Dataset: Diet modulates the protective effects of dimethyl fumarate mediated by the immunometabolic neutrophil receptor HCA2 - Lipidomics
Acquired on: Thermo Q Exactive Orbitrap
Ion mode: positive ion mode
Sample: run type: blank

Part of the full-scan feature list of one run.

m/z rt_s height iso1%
523.361 282 2.3e4 -
468.347 282 2.2e4 -
339.154 284 1.4e5 18
484.379 284 1.3e5 32
647.422 284 2.2e4 -
416.248 285 3.6e4 -
570.278 285 2.3e4 -
500.374 285 2.3e4 -
548.297 285 2.2e4 -
568.479 287 2.3e5 32
284.295 287 1.2e5 20
507.366 287 5.3e4 26
684.396 287 4.4e4 40
725.522 287 2.9e4 100
1088.669 287 2.5e4 78
1279.747 287 2.4e4 77
1176.719 287 2.2e4 -
332.292 288 9.6e4 22
619.614 288 4.1e4 -
703.509 288 3.8e4 79
310.310 289 2.2e5 24
542.421 289 6.9e4 41
681.495 289 3.3e4 74
547.377 289 3.2e4 38
563.350 289 2.6e4 39
605.403 289 2.4e4 42
524.452 291 2.0e5 36
379.282 291 1.9e5 21
429.240 291 5.5e4 34
391.284 291 5.0e4 23
1263.753 291 4.2e4 115
742.568 291 2.5e4 -
1258.800 292 3.1e4 107
957.568 292 2.4e4 72
698.541 294 2.8e4 -
554.420 294 2.2e4 -
480.425 295 1.4e5 29
637.468 295 3.5e4 101
659.481 295 3.5e4 65
463.399 295 3.5e4 -
977.609 295 2.2e4 -
615.455 296 4.5e4 64
654.515 296 2.8e4 -
763.605 298 2.9e5 53
371.315 298 2.3e5 23
409.271 298 2.0e5 27
412.320 298 2.0e5 29
416.373 298 1.9e5 27
436.340 298 8.7e4 25
751.605 298 4.7e4 58
278.208 298 4.6e4 -
513.392 298 4.1e4 39
434.323 298 3.6e4 -
387.325 298 3.5e4 -
1034.652 298 3.5e4 62
479.334 298 3.4e4 -
806.647 298 3.2e4 -
459.415 298 3.2e4 -
489.393 298 2.9e4 -
785.586 298 2.5e4 -
507.423 298 2.4e4 -
336.325 299 1.1e5 25
381.297 299 9.4e4 21
419.372 299 6.6e4 28
358.307 299 5.8e4 -
593.441 299 5.8e4 66
436.399 299 4.9e4 -
319.299 299 4.6e4 -
508.188 299 4.0e4 -
474.378 299 3.4e4 -
728.615 299 3.1e4 -
509.188 299 2.3e4 -
1027.590 300 2.8e5 59
518.375 300 1.3e5 32
865.608 300 3.4e4 59
533.374 300 2.3e4 -
305.129 300 2.2e4 -
368.424 302 3.0e5 34
417.255 302 6.3e4 25
361.192 302 5.4e4 23
571.429 302 4.4e4 75
1124.824 302 3.6e4 49
536.326 302 2.9e4 -
511.375 303 2.1e5 36
506.420 303 5.0e4 -
531.371 303 3.0e4 -
511.274 303 2.8e4 -
1080.798 304 5.5e4 61
549.416 304 5.4e4 59
457.286 304 4.9e4 30
532.366 304 4.5e4 -
527.349 304 2.3e4 30
489.313 306 2.2e5 34
484.378 306 1.2e5 39
512.410 306 5.9e4 44
534.370 306 4.5e4 26
489.333 306 4.0e4 -
375.346 306 3.4e4 -
505.308 306 3.2e4 43
511.294 307 1.4e5 32
1036.772 307 7.3e4 51
527.402 307 5.0e4 58
367.357 308 2.3e4 -
1168.730 310 1.2e5 92
1173.684 310 9.7e4 81
505.388 310 5.5e4 59
1189.672 310 3.1e4 79
1184.723 310 2.8e4 99
992.743 311 1.2e5 68
554.420 311 3.5e4 -
497.257 312 2.0e5 35
347.176 312 1.3e5 27
463.296 312 7.4e4 29
483.376 312 5.1e4 61
630.189 312 4.7e4 53
436.339 312 4.5e4 -
787.840 312 2.5e4 -
518.350 314 2.9e5 -
426.335 314 2.4e5 28
948.717 314 1.9e5 54
517.355 314 1.8e5 -
976.660 314 9.2e4 53
937.578 314 8.6e4 80
278.208 314 5.5e4 -
290.283 314 4.3e4 27
1007.582 314 3.9e4 65
953.550 314 3.6e4 83
490.343 314 2.9e4 -
894.633 314 2.9e4 -
291.113 314 2.7e4 -
471.236 314 2.6e4 -
407.233 314 2.5e4 -
294.203 314 2.3e4 -
1004.645 315 1.0e5 77
962.669 315 9.1e4 72
1009.599 315 8.1e4 72
527.299 315 5.4e4 -
1025.574 315 5.1e4 88
1186.736 315 3.7e4 74
932.624 315 3.4e4 -
506.900 315 3.2e4 -
316.953 315 3.1e4 -
461.362 315 2.8e4 -
452.312 315 2.3e4 -
680.479 315 2.3e4 -
904.692 316 2.5e5 56
596.221 316 4.1e4 53
969.604 316 2.7e4 -
866.870 316 2.5e4 -
838.839 316 2.2e4 -
355.069 318 2.6e4 -
798.597 319 2.6e4 -
1280.749 319 2.3e4 -
860.667 320 3.2e5 53
1160.724 320 3.6e4 44
1165.678 320 2.6e4 105
509.315 322 4.4e4 30
402.336 322 3.9e4 31
1274.794 322 2.4e4 79
487.334 323 9.3e4 34
1279.747 323 2.6e4 -
408.381 323 2.2e4 -
1247.760 325 2.0e5 83
424.321 325 1.7e5 30
1242.805 325 1.4e5 82
1263.742 325 7.9e4 88
441.333 325 3.9e4 32
612.164 328 4.6e4 54
1188.760 328 3.6e4 86
1144.731 328 3.5e4 71
1258.800 328 3.2e4 86
1193.716 328 3.2e4 85
817.611 328 2.2e4 97
516.361 329 3.0e4 -
415.280 330 4.5e4 27
465.337 330 3.7e4 32
1170.747 330 2.4e4 82
447.420 330 2.3e4 30
469.403 330 2.3e4 37
552.197 332 6.2e4 54
534.452 332 4.7e4 37
371.101 332 2.7e4 31
836.623 332 2.4e4 112
539.408 333 7.3e4 36
1159.708 335 3.0e4 -
976.653 336 3.5e4 68
1175.688 336 2.7e4 76
667.537 336 2.5e4 49
997.582 336 2.5e4 58
981.609 336 2.3e4 74
1249.740 338 2.8e4 78
454.332 339 3.9e4 38
1269.783 339 2.7e4 87
629.535 342 6.3e4 44
457.272 342 4.1e4 28
623.511 342 2.9e4 -
875.655 342 2.5e4 -
1009.583 345 4.8e4 64
993.609 346 5.4e4 71
767.593 346 4.0e4 51
875.988 346 2.2e4 -
596.509 348 3.0e5 32
511.376 348 1.0e5 35
711.513 348 5.3e4 -
464.374 348 4.9e4 30
607.391 348 2.3e4 -
1157.688 349 2.8e5 79
988.652 349 1.2e5 62
416.352 349 7.2e4 31
1168.728 349 5.5e4 83
553.407 349 3.8e4 -
894.666 349 3.1e4 88
457.960 349 3.1e4 -
438.238 349 2.8e4 -
502.411 349 2.8e4 -
507.366 349 2.8e4 -
421.329 349 2.7e4 -
875.320 349 2.3e4 -
529.908 349 2.3e4 -
517.343 350 1.9e5 29
419.315 350 1.4e5 31
475.297 350 1.3e5 26
303.304 350 1.0e5 -
312.325 350 1.0e5 22
535.396 350 7.9e4 30
1180.764 350 6.8e4 53
1173.675 350 6.6e4 69
1034.993 350 6.4e4 96
376.297 350 6.2e4 -
443.102 350 5.4e4 -
703.483 350 5.1e4 -
669.179 350 4.8e4 -
684.201 350 4.7e4 -
527.188 350 4.3e4 -
805.153 350 4.2e4 -
475.129 350 4.2e4 -
429.294 350 4.1e4 -
304.307 350 3.9e4 -
601.191 350 3.9e4 -
907.445 350 3.8e4 -
541.203 350 3.8e4 -
329.242 350 3.7e4 -
296.294 350 3.6e4 -
497.279 350 3.5e4 -
268.263 350 3.3e4 -
562.401 350 3.2e4 -
975.433 350 3.2e4 -
465.448 350 3.0e4 -
459.200 350 3.0e4 -
548.201 350 2.9e4 -
624.848 350 2.8e4 -
465.217 350 2.8e4 -
832.240 350 2.7e4 -
381.372 350 2.7e4 -
565.128 350 2.6e4 -
1260.798 350 2.5e4 -
1274.794 350 2.3e4 -
663.161 350 2.2e4 -
327.252 352 1.8e5 16
649.660 352 8.5e4 -
582.207 352 7.9e4 52
539.325 352 7.7e4 -
1226.806 352 7.3e4 83
338.320 352 7.3e4 -
1231.763 352 7.1e4 76
650.664 352 5.8e4 -
1128.735 352 4.2e4 -
389.973 352 4.1e4 -
488.873 352 4.0e4 -
778.631 352 3.7e4 -
569.366 352 3.5e4 -
1290.784 352 3.4e4 -
873.142 352 3.2e4 -
548.504 352 3.2e4 -
304.300 352 2.5e4 -
420.957 352 2.4e4 -
677.178 352 2.4e4 -
310.235 352 2.2e4 -
552.483 353 2.2e5 28
516.425 353 5.5e4 48
282.278 353 4.4e4 -
713.631 353 2.3e4 -
914.682 355 2.3e4 -
895.335 356 2.3e4 -
990.668 357 2.7e5 67
995.623 357 1.6e5 61
377.302 357 2.5e4 -
455.313 357 2.4e4 -
1011.597 359 8.7e4 65
1263.750 359 5.4e4 79
494.320 359 4.0e4 -
466.535 360 3.3e4 38
499.275 360 2.9e4 36
508.458 361 1.6e5 30
539.408 361 8.4e4 32
534.453 361 4.3e4 44
491.431 361 2.5e4 27
704.211 363 4.3e4 66
569.367 364 4.1e4 32
1279.742 364 2.9e4 70
1258.799 367 4.5e4 82
1224.796 367 3.8e4 80
955.592 367 2.6e4 60
716.230 369 2.3e5 63
475.297 369 1.7e5 28
1242.805 369 1.0e5 80
464.431 369 6.2e4 34
447.404 369 5.3e4 32
497.279 369 4.5e4 28
1229.748 369 3.8e4 74
433.329 369 3.4e4 29
535.355 369 2.9e4 -
576.418 369 2.9e4 -
679.419 369 2.4e4 47
626.599 369 2.3e4 -
553.342 369 2.1e4 37
805.587 370 2.3e4 -
468.384 371 1.6e5 38
670.243 371 3.3e4 63
415.280 373 2.7e4 -
344.295 374 4.7e4 29
489.395 376 2.2e4 26
403.379 377 4.4e4 24
511.377 377 3.8e4 33
1154.755 379 5.2e4 75
736.633 379 2.7e4 56
786.634 382 1.4e5 45
808.618 382 2.3e4 40
1228.790 383 7.3e4 75
1233.745 383 6.4e4 83
1249.719 384 2.6e4 90
686.183 386 1.8e5 64
1159.687 386 1.5e5 69
1138.759 386 1.5e5 79
1143.714 386 1.3e5 75
1253.786 387 5.0e4 72
626.217 390 1.2e5 52
679.450 390 4.4e4 40
701.432 390 4.3e4 46
569.452 395 2.7e4 -
717.427 398 1.3e5 52
562.568 398 5.0e4 42
769.610 398 3.3e4 48
871.701 398 2.2e4 63
463.319 400 9.2e4 22
712.470 400 4.0e4 42
479.371 400 4.0e4 29
837.623 400 3.4e4 37
695.444 400 3.4e4 55
1229.727 400 3.2e4 92
808.617 400 3.0e4 42
488.371 400 2.6e4 -
740.502 400 2.2e4 59
786.633 401 2.0e5 44
562.484 401 1.6e5 37
425.363 401 1.0e5 28
470.421 401 7.5e4 30
583.413 401 5.6e4 38
436.413 401 5.5e4 27
445.120 401 4.4e4 41
1208.800 401 3.9e4 71
1213.755 401 3.5e4 96
590.515 401 3.2e4 49
414.431 401 3.0e4 29
604.506 401 2.9e4 40
1215.770 405 1.5e5 81
1210.815 405 8.8e4 80
485.303 406 5.9e4 30
492.405 406 4.7e4 39
893.686 406 3.0e4 82
449.361 406 2.7e4 44
458.399 408 8.4e4 28
565.371 408 3.2e4 31
368.352 408 2.5e4 -
424.321 408 2.4e4 45
1247.758 409 1.7e5 77
1231.757 409 1.1e5 87
1242.805 409 1.0e5 84
443.311 409 6.6e4 29
1228.817 409 4.7e4 -
1264.746 409 3.7e4 43
1263.740 417 4.3e4 -
1258.799 417 3.3e4 74
620.467 417 2.2e4 -
800.590 418 6.5e4 -
656.226 418 5.7e4 55
823.579 420 1.0e5 48
628.613 420 3.6e4 -
636.422 420 3.0e4 39
694.582 420 2.2e4 -
891.567 421 4.6e4 36
730.895 421 2.4e4 -
774.839 421 2.3e4 -
689.496 421 2.3e4 50
1213.749 422 1.1e5 93
939.594 422 1.0e5 64
1283.753 422 5.3e4 91
1208.796 424 1.4e5 91
1238.840 424 1.3e5 79
1252.833 424 9.3e4 69
